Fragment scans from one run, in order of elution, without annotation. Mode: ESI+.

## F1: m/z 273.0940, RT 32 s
dominant, above 40% of base peak: 273.094
minor, below 10%: 94.924 107.851 144.066 263.121

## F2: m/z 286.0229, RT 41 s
dominant, above 40% of base peak: 219.018 244.997 263.007
intermediate, 10-40%: 173.012 186.992 201.007
minor, below 10%: 155.002 168.981 182.996 193.172 205.001 214.085 226.989 237.029

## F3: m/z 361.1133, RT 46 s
dominant, above 40% of base peak: 164.034 361.111
intermediate, 10-40%: 182.045 317.120
minor, below 10%: 129.018 136.040 185.081 275.110

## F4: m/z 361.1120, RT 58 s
dominant, above 40% of base peak: 164.034 317.120 361.111
intermediate, 10-40%: 129.019 182.045
minor, below 10%: 81.048 136.039 139.167 185.080 275.110

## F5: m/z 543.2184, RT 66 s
dominant, above 40% of base peak: 188.071
intermediate, 10-40%: 146.060 205.097

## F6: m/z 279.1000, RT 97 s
dominant, above 40% of base peak: 87.044 149.023 166.050 193.061 219.057
intermediate, 10-40%: 80.948 164.926
minor, below 10%: 96.957

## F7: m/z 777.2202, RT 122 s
dominant, above 40% of base peak: 166.050 194.045 196.060 224.056
intermediate, 10-40%: 181.037 212.055 242.066
minor, below 10%: 95.049 110.060 123.044 137.047 138.055 153.054

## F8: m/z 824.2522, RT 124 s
dominant, above 40% of base peak: 196.060 224.056 242.066
minor, below 10%: 153.055 181.037

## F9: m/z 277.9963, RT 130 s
dominant, above 40% of base peak: 84.960
intermediate, 10-40%: 102.970
minor, below 10%: 120.981 277.997

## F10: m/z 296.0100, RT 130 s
dominant, above 40% of base peak: 84.960
intermediate, 10-40%: 102.970 277.997 296.007
minor, below 10%: 120.981 231.029 240.017 241.002 258.028 268.012

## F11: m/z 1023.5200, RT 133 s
dominant, above 40% of base peak: 493.283 531.238
intermediate, 10-40%: 494.285
minor, below 10%: 125.046 155.118 396.152 464.253 495.294 497.158 498.264 535.216 643.437 879.828

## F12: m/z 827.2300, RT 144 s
dominant, above 40% of base peak: 409.098
intermediate, 10-40%: 95.010 96.018 97.026 113.021 128.045 141.053 157.048 169.047 185.042 231.047 246.038 379.088 440.117

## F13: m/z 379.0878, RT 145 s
dominant, above 40% of base peak: 95.011 96.018 97.026 113.021 141.052 157.047 169.047
intermediate, 10-40%: 114.029 125.021 127.037 128.044 379.088
minor, below 10%: 83.011 216.026

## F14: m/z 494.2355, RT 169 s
dominant, above 40% of base peak: 209.081
intermediate, 10-40%: 93.034 149.060 177.055 181.086 331.081 332.084
minor, below 10%: 106.041 121.065 125.060 153.091 266.090

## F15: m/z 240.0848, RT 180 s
dominant, above 40% of base peak: 87.044 172.097
intermediate, 10-40%: 158.081 240.085
minor, below 10%: 180.064

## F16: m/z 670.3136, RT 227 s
dominant, above 40% of base peak: 307.096 325.107 351.086 462.191
intermediate, 10-40%: 121.065 201.055 265.085 293.081
minor, below 10%: 323.091

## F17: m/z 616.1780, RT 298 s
dominant, above 40% of base peak: 557.163 616.177
intermediate, 10-40%: 498.150
minor, below 10%: 365.667 469.372 493.001 512.022 587.062

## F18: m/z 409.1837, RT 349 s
dominant, above 40% of base peak: 116.053 172.115
intermediate, 10-40%: 204.088
minor, below 10%: 89.042

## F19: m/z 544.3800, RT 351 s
dominant, above 40% of base peak: 183.065
intermediate, 10-40%: 137.060 165.055 243.086
minor, below 10%: 121.065 201.076 225.076 295.190

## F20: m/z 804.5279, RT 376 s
dominant, above 40% of base peak: 736.533
intermediate, 10-40%: 146.982 621.481
minor, below 10%: 653.628 736.659

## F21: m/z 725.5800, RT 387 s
dominant, above 40% of base peak: 294.134
intermediate, 10-40%: 312.142 336.143
minor, below 10%: 202.122 220.134 230.118 244.132 246.148 248.126 250.143 447.348 511.260 545.426 624.389

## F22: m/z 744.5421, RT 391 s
dominant, above 40% of base peak: 744.538
intermediate, 10-40%: 572.390 684.518
minor, below 10%: 244.134 253.107 305.172 308.151 321.961 448.326 492.715 627.059 632.415 670.717 682.848

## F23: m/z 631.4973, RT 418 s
dominant, above 40% of base peak: 418.251 474.314 530.375 586.438
intermediate, 10-40%: 362.188 631.491
minor, below 10%: 282.158 306.126 427.286

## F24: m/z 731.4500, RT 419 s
dominant, above 40% of base peak: 156.964 301.212 602.522
intermediate, 10-40%: 112.008 196.995 451.222 453.237 475.218 581.675

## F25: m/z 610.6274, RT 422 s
dominant, above 40% of base peak: 282.279 310.310
intermediate, 10-40%: 281.295 299.305 309.325 327.338 565.566

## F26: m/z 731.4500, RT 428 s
dominant, above 40% of base peak: 731.459
intermediate, 10-40%: 156.964 602.523
minor, below 10%: 85.925 100.906 301.212 453.236 475.218 510.601

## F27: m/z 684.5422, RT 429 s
dominant, above 40% of base peak: 149.060 221.045 239.055
intermediate, 10-40%: 177.054 257.066 313.129
minor, below 10%: 125.023 180.095 193.050 195.065 224.108 227.906 295.116 447.352

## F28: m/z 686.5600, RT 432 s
dominant, above 40% of base peak: 241.071
intermediate, 10-40%: 151.075 169.050 179.070 195.065 197.081 223.060 297.133
minor, below 10%: 123.081 141.054 167.071 169.086 259.081 315.144

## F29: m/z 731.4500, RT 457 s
dominant, above 40% of base peak: 731.459
intermediate, 10-40%: 156.964 453.238 475.218
minor, below 10%: 107.063 121.102 236.862 299.750 325.213 344.185 347.911 668.214

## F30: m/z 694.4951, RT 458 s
dominant, above 40% of base peak: 495.265 551.329 607.390 663.454
intermediate, 10-40%: 383.139 439.206
minor, below 10%: 100.068 103.949 186.087 262.260 459.880 599.501

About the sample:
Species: Zea mays, Bacillus subtilis
Mass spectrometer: Q-Exactive
Study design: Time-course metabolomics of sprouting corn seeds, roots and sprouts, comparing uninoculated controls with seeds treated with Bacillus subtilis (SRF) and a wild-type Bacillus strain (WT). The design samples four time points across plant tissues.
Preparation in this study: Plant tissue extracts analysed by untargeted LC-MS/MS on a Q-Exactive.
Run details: material: root; time: time point T4
Dataset: Corn Time Laps II
